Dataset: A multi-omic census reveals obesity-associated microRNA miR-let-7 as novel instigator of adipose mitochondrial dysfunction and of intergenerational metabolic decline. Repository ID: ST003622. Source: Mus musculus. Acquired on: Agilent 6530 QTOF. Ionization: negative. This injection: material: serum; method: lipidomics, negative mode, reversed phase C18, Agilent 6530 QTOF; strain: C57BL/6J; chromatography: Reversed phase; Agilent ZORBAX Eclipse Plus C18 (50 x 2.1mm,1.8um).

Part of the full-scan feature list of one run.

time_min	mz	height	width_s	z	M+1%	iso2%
4.82	551.029	3.4e3	7	-	-	-
4.82	154.999	3.4e3	14	-	-	-
4.82	482.148	3.4e3	7	-	-	-
4.83	171.025	4.4e4	8	1	7	-
4.83	305.020	3.3e4	20	1	12	-
4.83	381.006	1.3e4	12	1	13	-
4.83	265.145	1.2e4	6	-	-	-
4.83	400.143	9.3e3	8	-	-	-
4.83	422.129	5.6e3	6	-	-	-
4.83	488.377	5.2e3	6	-	-	-
4.83	179.054	5.1e3	7	-	-	-
4.83	353.200	5.0e3	7	1	28	-
4.83	375.177	4.4e3	10	-	-	-
4.84	773.532	1.8e4	5	1	50	17
4.84	802.557	7.2e3	6	1	51	24
4.84	253.030	4.3e3	8	-	-	-
4.84	545.013	4.0e3	11	1	24	-
4.84	101.003	3.5e3	9	-	-	-
4.84	397.224	3.4e3	7	-	-	-
4.84	174.000	3.2e3	11	-	-	-
4.84	335.032	3.2e3	12	-	-	-
4.85	888.567	4.9e4	5	1	30	-
4.85	100.931	1.2e4	10	1	14	-
4.85	291.005	4.7e3	19	-	-	-
4.85	283.030	3.8e3	8	-	-	-
4.86	445.197	2.5e4	103	-	-	-
4.86	712.495	3.1e3	5	1	55	-
4.87	507.365	4.3e3	12	1	37	-
4.88	156.993	6.4e3	15	-	-	-
4.90	920.563	3.4e3	13	1	53	-
4.91	838.558	1.5e4	15	1	55	-
4.93	425.360	3.7e3	25	-	-	-
4.94	790.558	4.1e4	7	1	44	13
4.94	872.562	6.5e3	9	1	51	-
4.94	736.498	5.4e3	8	1	47	19
4.94	760.489	3.3e3	8	-	-	-
4.95	922.577	8.1e3	8	1	52	20
4.96	840.574	5.7e4	7	1	53	16
4.97	758.576	3.3e4	6	1	44	15
4.97	812.549	5.4e3	8	1	53	-
4.97	698.555	2.9e4	6	1	47	13
4.97	863.564	1.0e4	6	-	-	-
4.97	788.586	4.5e3	7	1	49	-
4.97	734.532	3.2e3	8	1	49	-
5.00	223.018	4.0e4	25	-	-	-
5.00	912.572	8.4e3	7	-	-	-
5.01	864.573	4.5e4	7	1	54	17
5.01	946.577	6.5e3	7	1	56	29
5.01	911.564	5.1e3	6	-	-	-
5.01	239.093	4.7e3	11	-	-	-
5.04	828.573	5.7e3	6	1	51	23
5.05	224.023	3.4e3	22	-	-	-
5.06	409.308	4.0e3	21	1	38	-
5.09	980.579	7.1e3	4	1	55	-
5.09	1454.874	4.7e3	4	1	88	44
5.11	913.580	7.4e3	5	1	62	29
5.12	898.577	3.8e4	8	1	52	17
5.12	974.563	4.0e3	8	1	59	22
5.13	738.506	9.4e3	8	1	49	17
5.13	792.534	5.1e3	6	1	45	-
5.15	1574.138	1.4e4	5	1	94	50
5.16	816.575	8.9e5	7	1	52	14
5.16	742.537	1.3e4	7	1	53	15
5.16	846.584	1.0e4	7	1	55	20
5.16	802.557	7.4e3	6	1	54	-
5.16	876.593	4.6e3	8	1	55	22
5.16	775.547	4.2e3	6	1	59	28
5.16	870.553	1.1e4	6	1	47	-
5.16	337.232	3.1e3	74	-	-	-
5.17	786.506	7.0e3	7	1	53	-
5.20	234.973	4.4e3	12	-	-	-
5.21	864.575	2.4e5	7	1	52	-
5.21	1598.138	5.5e3	6	1	101	58
5.21	1622.139	5.8e3	7	1	109	58
5.21	871.578	3.9e3	5	-	-	-
5.21	826.559	3.2e3	7	1	57	-
5.21	792.546	3.1e3	2	-	-	-
5.22	766.536	8.1e3	7	1	44	-
5.22	947.581	5.3e3	9	-	-	-
5.23	840.575	4.0e5	7	1	50	-
5.23	804.572	7.3e3	7	1	44	19
5.23	894.565	5.3e3	7	1	56	20
5.25	922.577	1.8e4	8	1	53	-
5.25	946.577	9.9e3	9	-	-	-
5.25	789.610	3.5e3	7	-	-	-
5.26	339.323	6.3e3	9	1	27	-
5.29	913.580	5.9e3	7	-	-	-
5.32	365.339	1.0e4	6	1	27	8
5.33	842.589	1.4e5	13	1	45	-
5.34	714.505	5.9e4	6	1	43	12
5.34	796.510	1.0e4	6	1	49	15
5.34	655.526	3.4e3	6	1	54	-
5.36	792.573	3.0e4	7	1	46	14
5.36	874.573	3.7e3	8	1	61	-
5.37	844.588	2.3e4	9	-	-	-
5.38	762.506	2.0e5	6	1	47	-
5.38	890.590	2.6e4	7	1	58	19
5.39	866.590	8.1e4	7	1	49	-
5.39	844.509	2.8e4	5	1	49	-
5.39	614.533	6.5e3	6	1	48	11
5.39	552.497	5.1e3	8	1	41	-
5.39	554.511	4.0e3	6	1	38	-
5.40	948.593	9.2e3	8	1	51	-
5.40	657.542	3.1e3	6	1	55	-
5.40	738.506	1.1e5	6	1	45	-
5.40	820.512	1.7e4	6	1	46	-
5.40	732.496	3.9e3	5	1	43	-
5.42	655.419	4.3e3	5	1	45	14
5.43	582.506	4.8e3	7	1	51	-
5.44	924.592	1.3e4	13	1	54	-
5.45	156.995	6.1e3	41	-	-	-
5.45	1006.596	3.9e3	12	1	56	-
5.45	565.443	3.9e3	17	1	36	16
5.46	387.023	6.3e3	13	-	-	-
5.46	463.009	3.9e3	14	1	19	-
5.47	637.465	6.2e3	6	1	42	18
5.48	830.589	1.6e4	8	1	54	17
5.51	822.535	7.8e3	3	1	49	-
5.52	740.521	4.9e4	6	1	44	11
5.54	824.576	3.9e3	7	1	60	-
5.55	818.591	4.7e5	8	1	49	13
5.55	788.521	5.7e4	6	1	50	14
5.55	870.535	5.7e3	5	1	64	-
5.55	976.580	3.6e3	12	-	-	-
5.55	744.552	8.0e3	8	1	48	-
5.55	1578.169	7.1e3	7	1	101	54
5.55	872.563	5.9e3	7	1	49	-
5.55	878.599	4.3e3	10	1	61	29
5.56	764.521	1.2e5	5	1	46	12
5.56	900.593	3.2e4	11	1	53	-
5.56	848.590	6.8e3	7	1	43	-
5.56	854.590	5.5e3	12	1	54	-
5.56	804.576	3.8e3	8	1	54	-
5.57	846.526	1.3e4	7	1	54	-
5.58	794.550	3.7e3	12	-	-	-
5.62	982.597	7.7e3	13	1	52	20
5.62	850.595	3.8e3	11	1	50	-
5.64	826.593	9.3e3	7	1	55	-
5.65	353.339	4.5e3	12	1	26	-
5.67	463.009	5.4e3	11	1	17	-
5.69	305.020	2.5e4	12	-	-	-
5.69	387.023	9.9e3	10	-	-	-
5.69	469.026	3.2e3	9	1	18	-
5.70	1482.905	3.5e3	6	1	78	38
5.70	224.022	3.1e3	13	-	-	-
5.71	698.511	9.3e3	7	1	51	-
5.73	910.522	3.5e3	5	1	49	-
5.74	828.516	1.8e4	7	1	49	-
5.74	798.525	3.3e3	7	1	46	-
5.74	746.511	1.0e5	7	1	46	-
5.75	716.521	1.2e4	8	1	48	-
5.76	804.515	1.0e4	6	1	51	-
5.77	722.511	5.8e4	7	1	46	-
5.77	852.610	7.6e3	6	1	51	20
5.77	1008.612	6.7e3	9	1	60	-
5.78	700.524	5.9e3	7	1	45	13
5.79	596.523	4.5e4	6	1	41	11
5.79	626.534	3.9e3	6	1	46	-
5.79	830.540	1.2e4	9	1	49	-
5.79	536.502	5.1e3	6	1	39	-
5.80	1002.597	3.7e3	9	1	61	27
5.81	748.526	9.1e4	7	1	45	12
5.82	926.609	3.2e4	9	1	53	19
5.82	831.548	5.4e3	7	-	-	-
5.83	844.606	4.5e5	7	1	49	14
5.83	724.524	1.5e4	9	1	44	-
5.83	770.568	8.0e3	7	1	49	-
5.83	1630.202	5.8e3	6	1	100	53
5.83	898.583	5.1e3	6	1	52	-
5.83	874.616	3.9e3	7	1	55	-
5.87	234.973	3.4e3	11	-	-	-
5.88	892.606	5.1e4	7	1	52	-
5.88	832.598	5.6e3	11	1	48	19
5.88	772.528	1.9e4	6	1	54	-
5.89	868.606	2.0e5	7	1	52	-
5.89	974.609	4.6e3	10	1	60	-
5.89	898.599	3.6e3	5	-	-	-
5.90	854.560	3.1e3	3	1	49	-
5.91	774.538	4.2e3	9	1	44	-
5.91	794.568	3.8e3	9	-	-	-
5.92	950.609	1.9e4	9	1	58	-
5.93	547.433	3.7e3	6	1	38	25
5.94	591.423	8.5e3	6	1	36	16
5.95	751.544	3.9e3	8	-	-	-
5.97	1032.612	4.7e3	9	-	-	-
5.98	804.609	4.7e3	8	1	57	-
5.98	489.391	3.7e3	7	1	37	-
6.01	742.537	6.6e4	7	1	47	13
6.02	824.541	1.3e4	7	1	49	-
6.03	894.617	1.1e4	16	1	57	-
6.03	598.538	8.3e3	7	1	42	10
6.03	449.357	4.0e3	15	1	28	-
6.04	820.603	1.2e4	8	1	54	17
6.05	790.537	3.1e4	6	1	51	17
6.05	872.542	6.7e3	4	1	59	-
6.06	367.355	2.3e4	12	1	28	7
6.07	563.436	3.7e3	9	-	-	-
6.08	766.537	1.1e5	6	1	47	14
6.08	848.543	1.9e4	7	1	52	17
6.08	930.551	4.9e3	7	1	52	23
